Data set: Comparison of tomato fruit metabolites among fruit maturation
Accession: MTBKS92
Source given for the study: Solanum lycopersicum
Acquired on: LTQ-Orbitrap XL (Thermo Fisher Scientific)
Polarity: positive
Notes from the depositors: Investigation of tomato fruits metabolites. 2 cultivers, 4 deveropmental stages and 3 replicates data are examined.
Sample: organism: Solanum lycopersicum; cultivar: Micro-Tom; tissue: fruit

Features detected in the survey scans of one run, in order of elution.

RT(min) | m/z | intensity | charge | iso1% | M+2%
9.63 | 325.092 | 1.1e5 | 1 | 15 | -
9.63 | 351.201 | 6.7e4 | - | - | -
9.65 | 413.141 | 2.1e5 | 1 | 15 | -
9.65 | 172.175 | 8.1e4 | 2 | 34 | -
9.65 | 163.039 | 7.0e4 | - | - | -
9.65 | 171.138 | 6.2e4 | - | - | -
9.65 | 281.099 | 4.3e4 | - | - | -
9.68 | 343.102 | 1.5e5 | 1 | 16 | -
9.68 | 181.050 | 1.4e5 | - | - | -
9.68 | 360.129 | 1.0e5 | - | - | -
9.68 | 163.662 | 6.2e4 | - | - | -
9.68 | 685.197 | 3.9e4 | - | - | -
9.71 | 343.343 | 6.4e4 | - | - | -
9.74 | 302.123 | 1.2e5 | 1 | 17 | -
9.74 | 390.176 | 6.5e4 | 1 | 27 | -
9.74 | 274.165 | 5.9e4 | - | - | -
9.74 | 379.136 | 5.0e4 | - | - | -
9.77 | 568.260 | 1.2e5 | 1 | 24 | -
9.77 | 475.192 | 1.1e5 | 1 | 20 | -
9.77 | 285.097 | 8.5e4 | 1 | 16 | -
9.77 | 436.218 | 6.5e4 | 1 | 16 | -
9.77 | 257.186 | 5.7e4 | - | - | -
9.77 | 265.160 | 5.1e4 | - | - | -
9.77 | 427.378 | 4.2e4 | - | - | -
9.77 | 265.149 | 3.9e4 | - | - | -
9.79 | 177.055 | 1.7e5 | 1 | 15 | -
9.82 | 251.149 | 5.9e4 | - | - | -
9.85 | 532.250 | 3.5e5 | 1 | 22 | 4
9.85 | 323.160 | 5.7e4 | - | - | -
9.85 | 433.170 | 4.6e4 | - | - | -
9.88 | 392.191 | 1.3e5 | 1 | 22 | -
9.88 | 230.139 | 9.0e4 | 1 | 15 | -
9.88 | 450.197 | 3.9e4 | - | - | -
9.90 | 398.202 | 2.2e5 | - | - | -
9.93 | 195.065 | 2.6e5 | 1 | 12 | -
9.93 | 420.186 | 8.2e4 | 1 | 17 | -
9.96 | 319.151 | 2.7e5 | 1 | 17 | -
9.96 | 166.086 | 2.0e5 | - | - | -
9.96 | 238.071 | 1.2e5 | - | - | -
9.96 | 224.055 | 1.1e5 | - | - | -
9.96 | 218.081 | 9.9e4 | - | - | -
9.96 | 197.081 | 8.0e4 | - | - | -
9.96 | 206.045 | 6.3e4 | - | - | -
9.96 | 146.081 | 4.7e4 | - | - | -
9.96 | 104.071 | 4.6e4 | - | - | -
9.96 | 223.118 | 4.4e4 | - | - | -
9.96 | 210.076 | 4.0e4 | - | - | -
9.98 | 600.286 | 4.8e4 | - | - | -
10.04 | 307.092 | 3.9e4 | - | - | -
10.07 | 399.205 | 4.1e4 | - | - | -
10.10 | 344.134 | 3.5e5 | 1 | 15 | -
10.10 | 388.160 | 7.4e4 | - | - | -
10.10 | 147.044 | 7.1e4 | - | - | -
10.10 | 191.070 | 6.2e4 | - | - | -
10.10 | 349.089 | 4.9e4 | - | - | -
10.10 | 109.373 | 4.4e4 | - | - | -
10.13 | 276.181 | 2.3e5 | 1 | 17 | -
10.13 | 258.170 | 1.2e5 | 1 | 14 | -
10.13 | 408.223 | 4.4e4 | - | - | -
10.16 | 566.281 | 5.7e4 | - | - | -
10.16 | 478.228 | 4.0e4 | - | - | -
10.16 | 556.239 | 3.8e4 | 1 | 31 | -
10.20 | 502.239 | 2.1e5 | 1 | 29 | -
10.20 | 244.118 | 1.3e5 | 1 | 11 | -
10.20 | 390.176 | 1.0e5 | 1 | 20 | -
10.20 | 193.086 | 8.5e4 | 1 | 15 | -
10.20 | 366.177 | 8.3e4 | 1 | 25 | -
10.20 | 179.070 | 4.2e4 | - | - | -
10.22 | 406.164 | 5.8e4 | - | - | -
10.25 | 351.201 | 7.2e4 | - | - | -
10.25 | 483.244 | 6.1e4 | - | - | -
10.25 | 333.191 | 4.2e4 | - | - | -
10.28 | 153.127 | 8.2e4 | - | - | -
10.28 | 510.182 | 4.9e4 | - | - | -
10.28 | 448.181 | 4.1e4 | - | - | -
10.31 | 212.092 | 3.4e5 | - | - | -
10.31 | 254.102 | 2.3e5 | 1 | 15 | -
10.31 | 166.086 | 2.1e5 | - | - | -
10.31 | 237.087 | 1.8e5 | 1 | 15 | -
10.31 | 204.087 | 1.4e5 | - | - | -
10.31 | 238.071 | 1.2e5 | - | - | -
10.31 | 248.113 | 9.2e4 | - | - | -
10.31 | 206.081 | 7.1e4 | - | - | -
10.31 | 192.066 | 5.9e4 | - | - | -
10.31 | 588.077 | 5.9e4 | - | - | -
10.31 | 104.071 | 5.3e4 | - | - | -
10.31 | 161.044 | 5.0e4 | - | - | -
10.31 | 559.124 | 5.0e4 | - | - | -
10.31 | 146.081 | 4.7e4 | - | - | -
10.31 | 184.097 | 3.8e4 | - | - | -
10.36 | 454.019 | 1.1e5 | - | - | -
10.36 | 394.243 | 6.5e4 | - | - | -
10.38 | 455.027 | 7.9e4 | - | - | -
10.38 | 797.195 | 5.8e4 | 1 | 47 | -
10.38 | 209.113 | 5.2e4 | - | - | -
10.38 | 443.100 | 4.8e4 | - | - | -
10.38 | 145.028 | 4.3e4 | - | - | -
10.40 | 355.110 | 3.0e5 | - | - | -
10.40 | 131.086 | 1.6e5 | - | - | -
10.40 | 434.238 | 1.4e5 | 1 | 26 | -
10.40 | 411.162 | 7.7e4 | - | - | -
10.40 | 225.528 | 7.3e4 | 2 | 18 | -
10.40 | 163.035 | 6.9e4 | - | - | -
10.40 | 796.187 | 6.2e4 | - | - | -
10.40 | 238.055 | 5.6e4 | - | - | -
10.40 | 425.066 | 5.3e4 | - | - | -
10.40 | 198.899 | 4.5e4 | - | - | -
10.40 | 536.197 | 3.8e4 | - | - | -
10.43 | 760.302 | 2.8e5 | 1 | 37 | 10
10.43 | 355.094 | 2.5e5 | 1 | 17 | -
10.43 | 794.381 | 2.0e5 | 1 | 38 | 10
10.43 | 389.180 | 1.6e5 | 1 | 19 | -
10.43 | 355.118 | 1.3e5 | 1 | 18 | -
10.43 | 191.107 | 8.6e4 | - | - | -
10.43 | 371.170 | 6.7e4 | - | - | -
10.43 | 745.210 | 5.0e4 | - | - | -
10.43 | 733.155 | 4.0e4 | - | - | -
10.45 | 355.090 | 2.5e5 | 1 | 17 | -
10.45 | 355.081 | 1.9e5 | 1 | 14 | -
10.45 | 963.376 | 1.2e5 | 1 | 55 | -
10.45 | 355.067 | 7.7e4 | - | - | -
10.45 | 355.133 | 6.7e4 | - | - | -
10.45 | 163.043 | 6.6e4 | - | - | -
10.45 | 551.625 | 6.0e4 | - | - | -
10.45 | 163.032 | 4.5e4 | - | - | -
10.45 | 568.162 | 4.3e4 | 2 | 62 | -
10.47 | 559.109 | 2.2e5 | 2 | 69 | -
10.47 | 549.254 | 1.3e5 | 1 | 25 | -
10.47 | 374.076 | 1.1e5 | 2 | 48 | -
10.47 | 762.109 | 8.4e4 | 1 | 39 | -
10.47 | 198.896 | 5.5e4 | - | - | -
10.47 | 145.028 | 5.4e4 | - | - | -
10.49 | 400.160 | 2.9e5 | 1 | 20 | -
10.49 | 753.162 | 1.6e5 | 1 | 35 | -
10.49 | 731.180 | 1.5e5 | 1 | 49 | -
10.49 | 728.171 | 1.4e5 | 2 | 76 | -
10.49 | 1117.210 | 8.3e4 | 1 | 35 | -
10.49 | 543.135 | 7.3e4 | 2 | 56 | -
10.49 | 419.073 | 7.3e4 | - | - | -
10.49 | 1087.251 | 6.5e4 | 1 | 62 | -
10.49 | 532.250 | 4.4e4 | - | - | -
10.49 | 327.382 | 4.2e4 | - | - | -
10.49 | 745.712 | 3.8e4 | - | - | -
10.52 | 377.084 | 1.6e5 | - | - | -
10.52 | 551.123 | 1.3e5 | 1 | 16 | -
10.52 | 382.062 | 1.2e5 | 1 | 17 | -
10.52 | 181.050 | 6.5e4 | - | - | -
10.52 | 387.201 | 5.7e4 | - | - | -
10.52 | 327.370 | 4.9e4 | - | - | -
10.52 | 566.281 | 4.9e4 | - | - | -
10.52 | 736.158 | 4.3e4 | 2 | 77 | -
10.52 | 724.209 | 3.8e4 | - | - | -
10.54 | 1116.204 | 7.3e4 | - | - | -
10.54 | 206.045 | 6.7e4 | - | - | -
10.54 | 571.192 | 5.4e4 | - | - | -
10.54 | 393.058 | 5.3e4 | - | - | -
10.54 | 274.201 | 5.0e4 | - | - | -
10.54 | 356.113 | 4.0e4 | - | - | -
10.56 | 774.282 | 2.0e5 | 1 | 39 | -
10.56 | 238.071 | 1.1e5 | 1 | 15 | -
10.56 | 217.097 | 5.2e4 | - | - | -
10.58 | 212.092 | 3.4e5 | 1 | 11 | -
10.58 | 254.102 | 2.7e5 | - | - | -
10.58 | 166.086 | 1.9e5 | - | - | -
10.58 | 237.087 | 1.8e5 | 1 | 12 | -
10.58 | 204.087 | 1.5e5 | - | - | -
10.58 | 808.360 | 1.1e5 | 1 | 39 | -
10.58 | 218.081 | 9.7e4 | - | - | -
10.58 | 248.113 | 9.4e4 | - | - | -
10.58 | 355.078 | 7.5e4 | - | - | -
10.58 | 206.081 | 6.1e4 | - | - | -
10.58 | 161.044 | 4.8e4 | - | - | -
10.58 | 146.081 | 4.2e4 | - | - | -
10.58 | 403.160 | 4.2e4 | - | - | -
10.58 | 223.118 | 4.1e4 | - | - | -
10.58 | 125.023 | 4.0e4 | - | - | -
10.61 | 1014.366 | 1.1e5 | 1 | 46 | -
10.61 | 382.207 | 5.0e4 | - | - | -
10.61 | 246.134 | 4.7e4 | - | - | -
10.63 | 295.102 | 1.5e5 | - | - | -
10.63 | 822.339 | 1.1e5 | 1 | 30 | -
10.63 | 218.102 | 8.9e4 | - | - | -
10.63 | 408.223 | 4.5e4 | - | - | -
10.63 | 185.117 | 4.1e4 | - | - | -
10.65 | 806.308 | 2.3e5 | 1 | 37 | 12
10.65 | 508.202 | 8.4e4 | 1 | 21 | -
10.65 | 725.313 | 6.4e4 | - | - | -
10.65 | 448.218 | 5.6e4 | 1 | 28 | -
10.65 | 439.055 | 4.1e4 | - | - | -
10.68 | 276.181 | 2.8e5 | 1 | 16 | -
10.68 | 322.186 | 5.9e4 | - | - | -
10.70 | 177.055 | 6.6e4 | - | - | -
10.70 | 160.133 | 6.0e4 | - | - | -
10.73 | 565.291 | 1.4e5 | 2 | 51 | -
10.73 | 377.196 | 7.1e4 | 3 | 68 | -
10.75 | 340.160 | 1.5e5 | 1 | 15 | -
10.75 | 852.313 | 1.5e5 | 1 | 38 | -
10.75 | 132.102 | 6.4e4 | - | - | -
10.78 | 379.038 | 2.9e5 | - | - | -
10.78 | 241.107 | 1.9e5 | 1 | 12 | -
